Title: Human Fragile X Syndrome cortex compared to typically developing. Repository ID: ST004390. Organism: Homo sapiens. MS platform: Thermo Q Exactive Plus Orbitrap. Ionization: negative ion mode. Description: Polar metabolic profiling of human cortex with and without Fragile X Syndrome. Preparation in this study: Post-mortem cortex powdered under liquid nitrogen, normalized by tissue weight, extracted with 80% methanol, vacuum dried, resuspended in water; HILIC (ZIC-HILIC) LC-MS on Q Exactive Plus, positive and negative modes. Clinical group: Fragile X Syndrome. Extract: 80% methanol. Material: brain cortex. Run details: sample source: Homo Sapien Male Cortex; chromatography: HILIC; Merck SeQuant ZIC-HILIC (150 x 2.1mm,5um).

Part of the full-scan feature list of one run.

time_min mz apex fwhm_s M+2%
1.50 906.635 6.7e5 17 20
1.50 892.619 3.4e5 17 22
1.52 771.932 4.1e6 12 -
1.52 785.948 4.1e6 13 -
1.52 734.914 3.3e6 10 -
1.52 748.929 1.4e6 10 -
1.54 89.023 2.6e6 54 -
1.57 850.469 2.2e6 10 -
1.57 836.454 1.8e6 9 -
1.57 952.501 6.7e5 12 -
1.57 938.485 5.0e5 9 -
1.57 283.264 7.7e6 25 -
1.57 281.249 6.5e5 28 -
1.59 312.172 5.5e5 20 7
1.59 132.056 4.9e5 16 -
1.60 325.184 2.1e6 24 -
1.60 509.289 5.8e5 23 -
1.60 309.174 5.2e5 17 -
1.60 555.273 3.4e5 22 -
1.62 255.233 1.5e7 22 1
1.62 265.148 3.2e6 13 5
1.62 284.268 1.5e6 25 -
1.62 102.000 7.3e5 7 -
1.62 101.944 7.1e5 6 -
1.62 103.613 6.5e5 7 -
1.62 311.169 3.0e6 20 -
1.62 297.153 1.5e6 17 5
1.62 293.180 6.5e5 19 5
1.64 103.501 1.2e6 12 -
1.64 103.557 1.1e6 6 -
1.64 930.488 5.0e5 13 -
1.66 924.488 4.7e5 14 -
1.66 103.555 3.4e5 6 -
1.67 227.201 9.1e5 19 -
1.67 241.217 4.0e5 22 -
1.69 931.496 2.3e7 14 -
1.69 917.481 1.6e7 14 -
1.69 599.321 7.6e6 23 7
1.69 945.511 1.3e6 17 -
1.69 101.944 8.0e5 6 -
1.69 103.613 6.9e5 9 -
1.69 916.473 5.1e5 13 -
1.69 568.269 1.3e6 22 6
1.69 611.317 3.5e5 12 -
1.71 619.289 1.7e6 21 8
1.71 620.661 5.7e5 12 -
1.71 597.305 5.3e5 22 -
1.72 524.300 6.4e5 26 -
1.74 199.170 1.9e6 13 -
1.74 571.289 1.4e6 21 -
1.74 522.284 4.8e5 23 -
1.74 103.500 3.8e5 14 -
1.74 621.330 3.3e5 11 -
1.76 185.154 3.3e5 13 -
1.78 171.138 7.3e5 12 -
1.78 572.293 4.1e5 23 -
1.79 301.072 7.5e5 12 -
1.81 556.326 4.4e5 26 -
1.83 209.094 6.8e5 7 -
1.86 157.122 8.5e6 9 -
1.86 94.979 1.2e6 45 -
1.88 731.697 2.5e6 9 -
1.88 722.353 1.3e6 10 -
1.93 143.107 1.4e6 10 -
1.98 374.176 1.1e6 8 4
1.98 163.076 6.1e5 9 -
1.98 288.620 4.0e5 10 -
1.98 303.139 9.1e5 7 4
1.98 242.176 8.9e5 7 -
2.00 106.040 2.4e6 38 -
2.00 107.035 8.2e5 38 -
2.00 132.056 4.9e5 23 -
2.00 145.051 3.5e5 20 -
2.01 277.156 5.7e5 9 -
2.03 187.006 6.4e6 13 5
2.03 129.091 5.0e5 7 -
2.03 195.029 3.7e5 7 -
2.03 243.171 8.3e5 6 -
2.03 321.095 8.0e5 5 10
2.03 514.285 4.1e5 7 -
2.03 631.796 4.1e5 4 -
2.05 717.693 3.0e7 6 -
2.05 708.350 1.7e7 6 -
2.05 78.744 9.7e5 4 -
2.05 78.707 8.9e5 4 -
2.05 285.126 8.6e5 6 -
2.05 175.097 7.9e5 6 -
2.05 713.022 6.4e5 6 -
2.05 717.022 6.0e5 6 -
2.05 78.781 5.9e5 4 -
2.05 580.245 5.6e5 7 7
2.05 708.012 5.5e5 6 -
2.05 79.856 5.5e5 4 -
2.05 632.047 5.0e5 4 -
2.05 171.102 3.5e5 14 -
2.05 621.545 1.6e6 4 -
2.05 604.035 1.4e6 4 -
2.05 621.294 1.4e6 4 -
2.05 603.784 1.2e6 4 -
2.05 614.537 1.0e6 4 -
2.05 614.286 7.5e5 4 -
2.05 263.140 6.8e5 7 -
2.05 290.088 3.5e5 6 -
2.05 615.039 3.5e5 4 -
2.07 611.043 2.6e6 4 -
2.07 727.037 2.1e6 7 -
2.07 610.792 2.1e6 4 -
2.07 229.155 1.7e6 6 -
2.07 202.108 1.4e6 6 -
2.07 115.075 9.0e5 7 -
2.07 165.055 8.3e5 6 -
2.07 275.106 7.8e5 6 -
2.07 814.726 6.2e5 4 -
2.07 207.012 4.9e5 10 -
2.07 647.317 4.2e5 4 -
2.07 185.027 3.6e5 9 -
2.07 805.382 3.5e5 4 -
2.07 828.730 3.4e5 6 -
2.07 273.128 3.3e5 4 -
2.08 551.219 1.7e6 6 4
2.08 236.093 1.3e6 4 -
2.08 383.192 3.5e5 6 -
2.08 309.102 3.4e5 4 -
2.08 339.166 3.4e5 4 -
2.24 166.053 8.1e5 9 -
2.27 89.023 2.5e6 6 -
2.29 94.979 1.1e6 12 -
2.29 76.969 4.1e5 10 -
2.32 93.033 1.4e6 215 -
2.34 172.991 2.9e6 16 6
2.39 263.104 3.3e5 62 -
2.41 121.028 3.3e5 6 -
2.44 166.053 8.0e5 12 -
2.46 89.023 2.6e6 20 -
2.46 102.055 4.6e5 70 -
2.46 151.039 3.5e5 19 -
2.53 107.035 1.2e6 7 -
2.53 145.051 5.4e5 13 -
2.53 91.029 4.1e5 12 -
2.56 94.979 1.1e6 15 -
2.56 76.969 4.2e5 41 -
2.63 166.053 7.5e5 7 -
2.66 91.029 3.3e5 10 -
2.68 89.023 2.4e6 14 -
2.70 94.979 1.1e6 9 -
2.73 107.035 5.6e5 6 -
2.78 94.979 1.1e6 42 -
2.80 106.040 3.3e6 30 -
2.80 132.056 8.0e5 25 -
2.82 145.051 4.6e5 17 -
2.92 166.053 7.8e5 9 -
2.97 89.023 2.0e6 7 -
2.99 107.035 1.8e6 13 -
2.99 132.056 1.2e6 16 -
2.99 109.039 1.1e6 16 -
2.99 91.029 5.6e5 4 -
2.99 120.056 4.5e5 16 -
2.99 134.035 4.4e5 13 -
2.99 82.028 4.4e5 16 -
2.99 131.035 4.3e5 16 -
2.99 121.051 4.0e5 16 -
2.99 148.051 3.9e5 16 -
2.99 118.040 3.6e5 16 -
2.99 105.045 3.6e5 17 -
2.99 133.051 3.5e5 16 -
2.99 90.008 3.3e5 113 -
3.02 133.086 1.0e6 20 -
3.04 190.054 2.3e6 55 5
3.04 188.035 3.6e5 35 -
3.04 178.050 3.3e5 48 -
3.06 89.023 2.5e6 6 -
3.06 121.040 1.8e6 20 -
3.06 166.053 8.0e5 4 -
3.06 171.067 4.2e5 16 -
3.06 76.969 4.2e5 36 -
3.06 121.028 3.9e5 39 -
3.06 130.040 3.7e5 7 -
3.06 157.051 3.4e5 16 -
3.14 121.028 3.8e5 14 -
3.18 157.122 7.4e5 17 -
3.21 117.054 9.6e5 36 -
3.23 201.124 4.2e5 72 -
3.23 151.050 3.7e5 22 -
3.33 106.040 5.0e6 10 -
3.33 107.035 1.8e6 9 -
3.33 83.024 1.1e6 15 -
3.33 132.056 1.1e6 6 -
3.33 145.051 7.2e5 17 -
3.33 91.029 5.7e5 10 -
3.33 92.024 3.8e5 15 -
3.33 136.051 3.8e5 10 -
3.33 134.035 3.8e5 20 -
3.33 130.040 3.5e5 7 -
3.35 230.013 4.3e5 19 -
3.38 89.023 2.4e6 6 -
3.40 132.056 1.1e6 9 -
3.40 91.029 6.0e5 10 -
3.40 102.055 3.8e5 23 -
3.50 102.055 4.1e5 29 -
3.55 89.023 2.3e6 6 -
3.57 166.053 7.3e5 4 -
3.60 107.035 1.3e6 9 -
3.60 83.024 7.1e5 38 -
3.60 128.034 3.5e5 43 -
3.64 132.056 4.8e5 6 -
3.64 76.969 4.0e5 10 -
3.77 231.135 4.8e5 63 -
3.84 132.056 5.5e5 6 -
3.86 133.991 5.5e5 22 -
3.86 76.969 4.2e5 7 -
3.86 177.022 3.4e5 29 -
3.89 251.104 4.8e5 58 -
3.91 103.039 6.1e5 6 -
3.93 94.979 1.1e6 32 -
3.93 76.969 3.8e5 4 -
4.03 89.023 2.5e6 10 -
4.03 111.019 2.1e6 16 -
4.06 187.108 1.0e6 51 -
4.06 157.122 7.8e5 100 -
4.06 212.002 7.1e5 19 5
4.08 76.969 3.9e5 12 -
4.10 102.055 4.0e5 7 -
4.13 132.056 8.2e5 12 -
4.15 107.035 1.4e6 33 -
4.15 91.029 3.8e5 22 -
4.18 89.023 2.6e6 10 -
4.25 76.969 4.0e5 9 -
4.27 217.119 2.1e6 36 -
4.27 103.039 1.8e6 26 -
4.30 132.011 3.9e5 14 -
4.34 83.024 6.7e5 14 -
4.34 258.146 5.2e5 33 -
4.34 91.029 3.4e5 9 -
4.37 106.040 3.3e6 27 -
4.37 132.056 7.9e5 6 -
4.37 109.039 6.6e5 36 -
4.37 132.011 6.0e5 12 -
4.39 189.033 2.3e6 27 -
4.39 155.045 8.6e5 29 -
4.49 134.046 7.4e5 36 -
4.56 132.056 6.4e5 17 -
4.56 91.029 3.3e5 19 -
4.59 218.103 9.0e6 40 -
4.59 166.053 8.3e5 64 -
4.63 111.019 1.5e6 7 -
4.66 88.039 5.2e5 75 -
4.68 188.056 3.7e5 27 -
4.71 112.050 5.4e6 27 -
4.71 89.023 2.5e6 9 -
4.73 462.174 5.1e5 14 5
4.75 106.040 2.9e6 32 -
4.80 76.969 4.1e5 7 -
4.83 164.071 5.4e6 20 -
4.83 190.071 5.0e5 30 -
4.83 83.024 4.5e5 14 -
4.85 166.017 4.3e5 22 -
4.85 102.055 4.0e5 7 -
4.85 408.141 7.1e5 14 -
4.87 306.058 3.8e5 25 -
4.90 111.019 5.1e6 23 1
4.90 89.023 4.1e6 4 -
4.90 243.062 1.6e6 20 2
4.90 181.050 1.0e6 20 -
4.90 166.053 7.4e5 50 -
4.90 327.024 4.0e5 16 -
4.90 487.132 3.8e5 16 -
4.90 84.950 3.8e5 13 -
4.90 495.118 5.5e5 20 -
4.92 82.953 1.0e6 19 -
4.92 279.039 5.8e5 20 -
4.97 94.979 1.1e6 59 -
4.99 83.024 5.0e5 19 -
4.99 76.969 4.1e5 13 -
5.02 89.023 3.2e7 7 -
5.04 178.017 1.5e6 22 5
5.06 92.024 8.9e5 9 -
5.06 341.080 8.3e5 14 3
5.06 173.092 4.7e5 59 -
5.07 379.101 7.1e5 14 -
5.09 160.061 5.2e5 33 -
5.11 89.023 6.5e7 7 -
5.14 103.039 5.5e5 34 -
5.14 281.114 4.0e5 40 -
5.14 253.131 3.5e5 39 -
5.16 92.024 1.2e6 6 -
5.18 203.103 1.6e6 34 -
5.18 157.012 7.0e5 21 -
5.21 244.130 6.1e5 30 -
5.21 102.055 4.2e5 27 -
5.23 135.030 2.9e7 20 -
5.23 293.052 2.0e6 18 1
5.23 91.039 5.6e5 21 -
5.23 136.027 4.2e5 21 -
5.25 188.060 1.1e6 18 -
5.25 76.969 4.6e5 14 -
5.28 89.023 1.3e8 7 -
5.28 189.057 4.6e6 18 -
5.33 71.012 3.5e5 13 -
5.35 130.086 8.6e6 16 -
5.35 270.976 1.6e6 23 -
5.35 269.979 4.1e5 22 -
5.35 89.051 3.6e5 13 -
5.35 89.028 3.6e5 20 -
5.35 89.014 3.5e5 9 -
5.35 288.986 7.7e5 24 -
5.37 187.041 4.3e7 19 -
5.37 186.045 1.1e7 19 26
5.37 89.031 3.9e5 11 -
5.40 87.007 7.3e5 20 -
5.40 115.020 3.7e5 20 -
5.42 89.023 1.7e8 7 1
5.42 112.050 2.0e6 11 -
5.42 103.039 3.9e5 43 -
5.44 192.997 4.3e5 24 -
5.47 221.012 8.4e5 16 1
5.47 132.056 5.1e5 9 -
5.47 365.091 4.3e5 13 -
5.49 106.040 2.5e6 6 -
5.49 94.979 1.5e6 19 -
5.49 89.026 1.0e6 10 -
5.52 107.035 1.2e6 9 -
5.52 145.051 6.0e5 7 -
5.56 89.023 1.2e8 9 -
5.59 93.033 1.4e6 56 -
5.59 76.969 5.4e5 13 -
5.61 89.023 4.5e7 6 -
5.61 217.083 5.4e6 31 -
5.64 112.050 1.8e6 10 -
5.71 90.026 9.0e5 11 -
5.74 268.071 3.2e5 23 -
5.76 267.074 2.7e7 22 1
5.76 128.034 1.7e7 29 -
5.76 135.030 8.0e6 20 -
5.76 557.137 5.6e5 24 -
5.76 396.116 4.8e5 23 -
5.76 289.056 4.0e5 31 -
5.76 119.034 3.7e5 6 -
5.76 543.141 3.5e5 23 -
5.76 535.155 1.2e6 20 4
5.78 330.069 5.1e5 17 -
5.78 146.045 3.4e5 7 -
5.78 88.039 3.4e5 10 -
5.83 148.043 9.3e5 19 -
5.85 89.023 2.0e7 9 -
5.85 102.055 4.4e5 11 -
5.87 112.050 2.3e6 35 -
5.87 142.998 4.8e5 10 -
5.87 144.029 3.8e5 9 -
5.90 254.015 3.7e5 18 -
5.90 129.018 3.3e5 14 -
5.95 249.055 2.8e6 20 5
5.95 203.082 2.1e6 19 -
5.95 106.040 6.3e5 6 -
5.95 142.998 5.6e5 4 -
5.95 229.048 5.5e5 26 4
5.95 126.019 4.9e5 12 -
5.97 94.979 1.7e6 29 -
5.97 102.055 4.4e5 9 -
5.99 159.077 6.8e5 26 -
6.02 199.072 9.0e5 23 4
6.02 142.998 4.7e5 14 -
6.04 89.023 1.8e7 12 -
6.07 192.033 1.9e6 19 5
6.07 144.029 9.5e5 13 -
6.07 384.061 4.1e5 14 3
6.12 146.045 1.8e6 22 5
6.14 129.018 6.2e5 33 -
6.14 107.035 4.2e5 7 -
6.16 106.040 1.3e6 9 -
6.21 166.053 7.6e5 100 -
6.24 89.023 1.3e7 9 -
6.26 189.040 2.7e6 22 -
6.28 94.979 2.9e6 32 -
6.31 124.990 1.5e7 19 5
6.31 93.033 1.3e6 133 -
6.31 79.956 3.4e5 19 -
6.33 116.071 5.2e5 6 -
6.36 89.023 9.8e6 6 -
6.38 163.060 1.4e6 19 -
6.38 102.055 4.0e5 4 -
6.41 76.969 9.1e5 35 -
6.41 189.087 6.0e5 33 -
6.41 277.025 3.4e5 10 -
6.45 243.062 2.6e6 19 -
6.45 153.029 4.0e5 20 -
6.50 102.055 3.9e5 7 -
6.57 89.023 1.2e7 10 -
6.57 116.071 3.0e6 20 -
6.57 94.979 2.4e6 12 -
6.60 249.055 4.3e5 19 -
6.60 173.008 4.1e5 26 -
6.60 152.022 3.8e5 23 -
6.62 114.055 4.9e5 12 -
6.65 151.025 2.5e7 23 -
6.65 219.098 6.0e5 35 -
6.65 325.042 3.5e5 15 -
6.67 130.086 1.3e6 88 -
6.67 108.019 5.2e5 23 -
6.69 152.995 1.9e6 17 -
6.74 129.018 5.7e5 30 -
